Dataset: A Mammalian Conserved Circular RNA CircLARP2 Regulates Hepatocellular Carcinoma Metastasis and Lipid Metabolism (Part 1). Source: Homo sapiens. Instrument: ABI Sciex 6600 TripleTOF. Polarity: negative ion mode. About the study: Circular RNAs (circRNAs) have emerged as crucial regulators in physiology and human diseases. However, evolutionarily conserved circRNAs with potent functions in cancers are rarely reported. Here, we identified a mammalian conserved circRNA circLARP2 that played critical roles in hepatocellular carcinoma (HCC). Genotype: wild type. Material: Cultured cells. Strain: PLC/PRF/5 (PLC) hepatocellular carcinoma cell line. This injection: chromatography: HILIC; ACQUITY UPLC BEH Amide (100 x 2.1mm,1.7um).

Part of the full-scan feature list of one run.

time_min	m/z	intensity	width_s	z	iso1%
13.18	1373.849	3.1e5	9	1	95
13.18	792.594	2.4e5	8	1	46
13.18	1098.733	2.3e5	7	1	72
13.18	958.619	2.1e5	6	1	66
13.18	850.670	1.6e5	9	1	72
13.18	828.217	1.4e5	7	-	-
13.18	621.604	1.2e5	5	-	-
13.18	886.618	9.7e4	9	-	-
13.19	984.740	4.0e5	8	1	67
13.19	1519.853	2.7e5	8	1	74
13.19	1405.861	2.6e5	9	1	71
13.19	849.664	1.8e5	8	-	-
13.19	654.607	1.5e5	7	-	-
13.19	1063.656	1.2e5	8	-	-
13.19	1032.625	1.2e5	4	-	-
13.19	1310.199	1.0e5	4	-	-
13.21	920.679	1.1e6	9	1	54
13.21	773.656	7.9e5	8	1	53
13.21	670.602	2.8e5	6	1	35
13.21	703.602	1.5e5	6	1	47
13.21	220.147	1.1e5	23	-	-
13.21	963.637	9.8e4	7	-	-
13.23	901.669	9.1e5	10	1	58
13.23	732.580	7.1e5	7	1	58
13.23	656.560	4.9e5	6	1	44
13.23	880.691	3.5e5	10	1	56
13.23	746.499	1.7e5	4	1	33
13.23	779.572	1.4e5	7	-	-
13.23	934.582	1.3e5	6	1	38
13.23	988.666	1.3e5	6	-	-
13.23	823.649	1.1e5	7	-	-
13.23	1057.643	1.1e5	8	-	-
13.23	401.079	9.2e4	56	-	-
13.24	811.674	8.4e5	8	1	48
13.24	1140.704	3.7e5	5	1	55
13.24	994.703	3.3e5	6	1	35
13.24	708.620	3.1e5	3	1	61
13.24	969.656	2.9e5	17	1	55
13.24	1134.687	1.3e5	5	-	-
13.24	789.615	1.3e5	7	-	-
13.24	1156.672	1.2e5	5	1	76
13.24	1080.728	1.1e5	6	1	59
13.24	1021.721	1.1e5	5	1	61
13.26	1036.756	1.1e6	6	1	68
13.26	890.668	5.3e5	9	1	62
13.26	1007.670	4.1e5	7	1	60
13.26	990.752	3.4e5	6	1	58
13.26	1104.743	2.1e5	6	1	61
13.26	861.661	1.8e5	8	-	-
13.26	1001.655	1.7e5	8	1	44
13.26	1026.714	1.6e5	5	-	-
13.26	1088.687	1.5e5	5	1	70
13.26	892.607	1.0e5	11	-	-
13.28	900.674	6.4e5	11	-	-
13.28	1247.841	3.7e5	9	1	63
13.28	860.642	1.7e5	13	-	-
13.28	1075.659	1.5e5	5	1	68
13.28	836.584	1.4e5	9	1	53
13.30	768.594	1.1e6	8	1	45
13.30	858.628	2.5e5	13	-	-
13.30	784.625	2.3e5	12	-	-
13.30	1201.836	1.7e5	10	1	68
13.30	885.710	1.5e5	11	-	-
13.30	980.621	1.4e5	12	-	-
13.31	870.664	9.9e5	13	-	-
13.31	877.706	4.3e5	9	1	51
13.31	912.633	3.6e5	13	-	-
13.31	1655.356	1.4e5	6	1	80
13.31	1673.374	1.3e5	6	-	-
13.31	697.545	1.1e5	10	1	62
13.31	845.209	9.6e4	7	-	-
13.33	975.638	5.7e5	10	1	56
13.33	1049.643	5.0e5	10	1	57
13.33	1646.359	4.7e5	7	1	92
13.33	874.658	3.9e5	17	-	-
13.33	903.638	3.4e5	7	1	49
13.33	894.662	3.3e5	10	1	59
13.33	1714.344	2.4e5	7	1	97
13.33	959.661	1.9e5	9	1	71
13.33	1168.800	1.7e5	7	1	104
13.33	998.637	1.4e5	9	-	-
13.33	997.630	1.3e5	10	-	-
13.33	846.130	1.3e5	10	1	59
13.35	835.651	6.3e5	8	1	53
13.35	1043.626	3.4e5	10	1	65
13.35	862.669	3.1e5	9	1	56
13.35	929.643	2.0e5	11	1	89
13.35	1111.612	1.9e5	10	1	66
13.35	1027.647	1.0e5	7	1	63
13.35	1782.328	1.0e5	6	1	103
13.37	1117.630	2.0e5	10	1	56
13.37	898.598	1.8e5	7	1	56
13.37	971.623	1.8e5	8	1	49
13.37	1238.820	1.6e5	9	1	68
13.37	990.602	1.1e5	10	-	-
13.37	1179.602	1.1e5	6	1	52
13.37	1373.766	9.4e4	4	1	78
13.39	1160.809	5.0e5	8	1	77
13.39	1211.796	4.8e5	7	1	64
13.39	1357.800	3.8e5	8	1	75
13.39	310.932	3.4e5	17	-	-
13.39	378.920	2.2e5	15	-	-
13.39	1342.790	2.1e5	7	1	64
13.39	1243.807	1.9e5	8	1	56
13.39	1196.786	1.6e5	6	-	-
13.39	1351.785	1.4e5	7	1	71
13.39	1425.789	1.3e5	5	-	-
13.39	1305.783	1.2e5	8	1	88
13.39	1279.784	1.2e5	7	1	87
13.39	384.937	9.4e4	13	-	-
13.40	1274.801	6.6e5	8	1	78
13.40	716.623	2.2e5	12	-	-
13.40	888.634	1.6e5	6	1	46
13.42	820.647	1.2e6	14	1	45
13.42	780.594	4.8e5	8	1	55
13.42	734.594	3.0e5	7	1	45
13.42	656.580	3.0e5	7	-	-
13.42	650.611	1.3e5	8	-	-
13.42	760.626	1.1e5	7	-	-
13.44	683.598	3.8e5	6	1	33
13.44	620.601	3.6e5	7	1	45
13.44	1270.768	3.5e5	10	1	90
13.46	696.618	5.9e5	6	1	49
13.46	1398.898	2.6e5	8	1	49
13.46	1233.701	2.3e5	8	-	-
13.46	728.642	1.3e5	5	-	-
13.46	311.021	1.3e5	8	-	-
13.46	1219.811	1.0e5	5	1	97
13.48	810.686	8.8e5	6	1	56
13.48	1202.780	8.6e5	10	1	74
13.48	1264.756	8.5e5	8	1	93
13.48	1310.756	8.3e5	9	1	68
13.48	873.680	7.8e5	6	-	-
13.48	657.581	7.6e5	8	1	43
13.48	637.591	5.9e5	8	1	39
13.48	630.562	5.5e5	6	1	30
13.48	594.585	5.1e5	8	1	58
13.48	924.679	4.7e5	8	-	-
13.48	708.576	3.0e5	6	1	51
13.48	988.705	2.3e5	9	1	57
13.48	900.717	1.8e5	5	-	-
13.48	926.683	1.5e5	8	-	-
13.48	890.699	1.4e5	5	1	60
13.48	232.932	1.4e5	8	-	-
13.48	1254.738	9.8e4	9	1	95
13.49	206.973	1.0e6	61	1	5
13.49	1197.789	1.0e6	9	1	82
13.49	1332.740	5.3e5	10	1	80
13.49	1378.747	3.3e5	10	1	85
13.49	848.621	3.0e5	7	1	61
13.49	1294.772	1.8e5	9	1	77
13.49	875.692	1.7e5	10	1	58
13.49	1232.762	1.4e5	9	-	-
13.49	893.673	1.4e5	6	-	-
13.49	1286.735	1.2e5	9	1	59
13.49	1262.706	9.7e4	6	-	-
13.51	1238.756	6.1e5	10	1	78
13.51	727.624	5.3e5	7	1	44
13.51	1385.890	3.4e5	6	1	60
13.51	778.621	3.1e5	7	1	55
13.51	256.956	2.7e5	52	-	-
13.51	1452.747	1.7e5	11	1	88
13.51	1234.712	1.6e5	9	1	65
13.51	230.956	1.4e5	52	-	-
13.51	754.659	1.3e5	6	1	57
13.51	1218.749	1.2e5	8	1	78
13.51	1301.694	1.0e5	8	-	-
13.53	664.627	1.1e6	7	1	49
13.53	1384.761	5.4e5	11	1	76
13.53	784.671	5.1e5	7	-	-
13.53	1306.743	2.4e5	11	1	70
13.53	1400.727	2.2e5	11	1	88
13.53	898.663	2.0e5	7	1	64
13.53	1338.753	1.8e5	10	1	59
13.53	1446.730	1.4e5	9	1	64
13.53	1272.773	1.2e5	8	-	-
13.55	896.679	1.0e6	9	1	61
13.55	684.619	6.1e5	8	1	42
13.55	922.697	5.3e5	12	1	64
13.55	722.634	4.7e5	7	1	64
13.55	700.605	4.7e5	7	1	63
13.55	760.515	3.8e5	8	1	41
13.55	792.583	3.3e5	7	1	60
13.55	717.618	2.1e5	7	1	57
13.55	786.642	1.9e5	7	1	46
13.55	925.666	1.7e5	11	-	-
13.55	964.664	1.3e5	9	1	66
13.56	746.595	1.0e6	8	1	46
13.56	914.651	3.7e5	8	1	56
13.56	962.690	3.5e5	8	1	68
13.56	1016.736	3.5e5	8	1	69
13.56	880.609	1.1e5	9	1	68
13.58	812.621	3.3e5	9	1	55
13.58	638.613	2.5e5	7	1	42
13.58	982.638	1.8e5	8	1	63
13.58	674.589	1.4e5	6	1	34
13.58	872.569	1.4e5	12	-	-
13.58	862.636	1.3e5	5	-	-
13.58	885.680	1.2e5	5	-	-
13.58	372.903	1.1e5	9	-	-
13.58	225.898	9.8e4	8	-	-
13.58	362.942	9.2e4	9	-	-
13.60	242.944	1.1e6	12	-	-
13.60	248.961	8.7e5	9	-	-
13.60	310.932	7.2e5	11	-	-
13.60	316.949	6.4e5	8	-	-
13.60	822.687	5.0e5	7	1	61
13.60	936.680	4.8e5	7	1	59
13.60	378.920	4.8e5	9	-	-
13.60	304.915	4.7e5	12	-	-
13.60	384.937	3.1e5	8	-	-
13.60	662.612	2.7e5	9	1	51
13.60	708.618	2.7e5	19	-	-
13.60	660.597	2.6e5	6	1	48
13.60	1006.746	2.5e5	6	1	72
13.60	798.566	2.3e5	7	1	46
13.60	446.908	2.2e5	7	-	-
13.60	452.925	1.8e5	7	-	-
13.60	934.655	1.5e5	10	1	64
13.60	514.895	1.4e5	8	-	-
13.60	288.938	1.4e5	12	-	-
13.60	294.954	1.4e5	12	-	-
13.60	306.920	1.2e5	8	-	-
13.60	339.201	1.2e5	31	-	-
13.60	238.932	1.2e5	8	-	-
13.60	440.890	1.1e5	12	-	-
13.60	901.722	1.1e5	15	-	-
13.60	300.903	1.0e5	8	-	-
13.60	420.908	1.0e5	5	-	-
13.60	233.931	9.8e4	39	-	-
13.60	232.915	9.3e4	9	-	-
13.62	730.579	9.9e5	8	1	48
13.62	866.669	8.4e5	11	1	57
13.62	203.060	3.4e5	16	-	-
13.62	960.557	2.5e5	7	1	56
13.62	954.541	1.7e5	10	1	48
13.62	1004.667	1.4e5	6	1	54
13.62	1166.773	1.4e5	13	1	44
13.62	1022.528	1.3e5	6	-	-
13.62	218.983	1.2e5	12	-	-
13.62	673.484	1.1e5	19	-	-
13.62	841.572	9.3e4	8	-	-
13.63	606.586	1.0e6	7	1	45
13.63	892.569	5.4e5	8	1	54
13.63	720.579	4.2e5	6	1	41
13.63	786.605	3.5e5	9	1	52
13.63	1397.894	3.2e5	8	-	-
13.63	886.553	2.6e5	8	1	50
13.63	850.597	2.4e5	18	1	58
13.63	1465.882	1.7e5	6	1	72
13.63	1399.900	1.4e5	7	-	-
13.63	734.500	1.3e5	6	1	49
13.63	1028.545	1.2e5	7	1	59
13.63	766.571	1.1e5	6	-	-
13.65	836.617	1.9e5	8	1	55
13.65	709.619	1.8e5	17	-	-
13.65	814.553	1.8e5	8	1	77
13.65	873.712	1.8e5	5	-	-
13.65	226.967	1.7e5	12	-	-
13.65	1046.639	1.4e5	4	-	-
13.65	646.617	1.2e5	13	-	-
13.67	806.612	9.0e5	7	1	55
13.67	692.623	8.7e5	14	1	47
13.67	1112.749	8.3e5	6	1	68
13.67	942.690	6.0e5	6	1	52
13.67	978.651	5.3e5	6	1	54
13.67	864.675	4.4e5	6	1	63
13.67	858.681	3.0e5	8	-	-
13.67	1034.731	2.8e5	5	-	-
13.67	1180.734	2.1e5	6	1	61
13.67	694.596	1.9e5	7	-	-
13.67	1192.791	1.3e5	11	-	-
13.67	900.634	1.1e5	4	-	-
13.67	1554.270	9.7e4	5	1	111
13.69	828.697	1.2e6	7	1	51
13.69	704.623	1.1e6	8	1	52
13.69	998.756	1.1e6	7	1	66
13.69	636.597	3.7e5	7	1	43
13.69	682.600	3.7e5	8	1	67
13.69	956.660	3.7e5	6	1	49
13.69	1235.840	2.0e5	6	1	75
13.69	1165.771	2.0e5	13	-	-
13.69	658.617	1.3e5	7	-	-
13.69	721.614	1.2e5	6	-	-
13.71	1222.708	3.8e5	6	1	77
13.71	891.691	2.4e5	6	1	67
13.71	881.688	1.6e5	5	-	-
13.71	1290.695	1.3e5	4	-	-
13.72	847.698	9.5e5	7	1	52
13.72	1170.687	5.6e5	6	1	73
13.72	1076.705	5.6e5	5	1	51
13.72	982.678	5.1e5	8	1	57
13.72	1223.839	2.1e5	6	-	-
13.72	1238.676	2.0e5	6	1	84
13.72	1191.786	1.9e5	16	-	-
13.72	1021.692	1.9e5	6	-	-
13.72	1730.344	1.8e5	5	1	116
13.72	377.274	1.6e5	35	-	-
13.72	668.620	1.6e5	7	1	43
13.72	1144.692	1.5e5	4	1	71
13.72	221.155	1.4e5	22	-	-
13.72	787.674	1.3e5	6	-	-
13.72	1177.834	1.3e5	6	-	-
13.72	1050.666	1.2e5	4	1	81
13.72	1117.664	1.2e5	4	1	93
13.72	491.362	1.2e5	45	-	-
13.74	1040.727	1.1e6	6	1	60
13.74	1035.735	9.5e5	7	1	60
13.74	231.932	9.3e5	56	-	-
13.74	632.601	9.0e5	6	-	-
13.74	953.698	8.9e5	7	1	51
13.74	1102.702	8.6e5	6	1	76
13.74	1148.704	7.5e5	6	1	57
13.74	293.177	3.5e5	20	-	-
13.74	1019.359	2.8e5	6	1	62
13.74	1108.713	2.8e5	6	1	69
13.74	265.149	2.5e5	30	-	-
13.74	855.673	2.4e5	9	-	-
13.74	1062.772	2.2e5	6	1	84
13.74	1216.692	2.1e5	5	1	49
13.74	696.597	1.7e5	6	-	-
13.74	714.629	1.6e5	5	-	-
13.74	1132.722	1.4e5	5	1	61
13.74	1070.712	1.2e5	4	1	79
13.74	1057.756	1.0e5	4	-	-
13.74	245.984	9.5e4	11	-	-
13.76	862.658	3.1e5	6	1	66
13.76	732.590	1.7e5	14	-	-
13.76	827.696	1.4e5	5	-	-
13.76	379.270	1.2e5	31	-	-
13.76	1015.669	1.0e5	5	-	-
13.77	641.539	1.2e6	6	1	43
13.77	825.689	8.7e5	7	-	-
13.77	940.706	6.8e5	9	1	66
13.77	873.643	4.0e5	22	-	-
13.77	964.705	2.0e5	9	1	87
13.77	1148.810	1.7e5	6	1	93
13.77	1262.801	1.5e5	4	-	-
13.79	1197.824	1.0e5	4	-	-
13.81	1456.234	5.3e5	6	1	95
13.81	1754.916	2.6e5	5	-	-
13.81	1755.417	2.2e5	5	-	-
13.81	1136.812	1.4e5	12	-	-
13.82	1182.813	1.1e6	8	1	79
13.82	859.210	5.9e5	9	1	61
13.82	1700.405	2.8e5	7	1	113
13.82	1729.382	2.2e5	6	1	86
13.84	872.640	7.3e5	24	-	-
13.84	991.661	2.7e5	14	-	-
13.84	974.681	2.5e5	14	-	-
13.84	939.693	1.8e5	9	-	-
13.84	667.555	1.4e5	13	-	-
13.84	903.720	1.4e5	12	-	-
13.84	878.693	9.6e4	14	-	-
13.86	860.158	8.6e5	9	1	54
13.86	874.637	5.1e5	7	1	31
13.86	1674.890	4.6e5	6	1	70
13.86	1703.371	1.9e5	7	1	77
13.86	1759.361	1.3e5	8	1	87
13.88	1004.621	2.6e5	12	1	77
13.88	1482.248	1.2e5	5	1	114
13.89	938.689	2.6e5	8	-	-
13.89	1664.361	1.7e5	11	1	112
13.89	693.570	1.2e5	7	-	-
13.89	904.722	1.1e5	6	-	-
13.91	728.644	5.7e5	6	1	41
13.91	975.672	1.6e5	14	-	-
13.91	824.622	1.1e5	7	-	-
13.93	872.686	1.0e6	7	1	52
13.93	876.686	6.5e5	15	1	56
13.93	826.683	5.2e5	8	1	55
13.93	943.659	4.4e5	12	1	80
13.93	1733.354	1.0e5	6	-	-
13.93	854.672	1.0e5	15	-	-
13.95	917.653	7.1e5	9	1	51
13.95	1057.640	7.0e5	12	1	53
13.95	1125.627	3.8e5	7	1	57
13.95	634.616	1.7e5	6	-	-
13.95	956.659	1.6e5	10	-	-
13.95	1073.613	9.3e4	8	-	-
13.96	1063.657	9.4e5	8	1	55
13.96	985.642	3.6e5	7	-	-
13.96	1262.802	3.4e5	6	1	87
13.96	1011.642	2.8e5	13	1	78
13.96	256.956	2.5e5	8	-	-
13.96	1148.807	1.8e5	6	1	88
13.96	987.643	1.5e5	6	-	-
13.96	1041.659	1.4e5	12	1	89
13.96	1079.631	1.4e5	6	1	88
13.96	670.595	1.3e5	5	-	-
13.96	1121.618	1.2e5	4	-	-
13.96	778.616	1.1e5	6	-	-
13.98	1131.645	3.5e5	8	1	55
13.98	1193.616	1.8e5	6	1	63
13.98	1053.628	1.6e5	6	-	-
13.98	1199.631	1.4e5	6	1	61
13.98	608.601	1.4e5	6	-	-
13.98	644.578	1.3e5	4	-	-
13.98	834.661	1.3e5	8	1	56
13.98	230.956	1.1e5	10	-	-
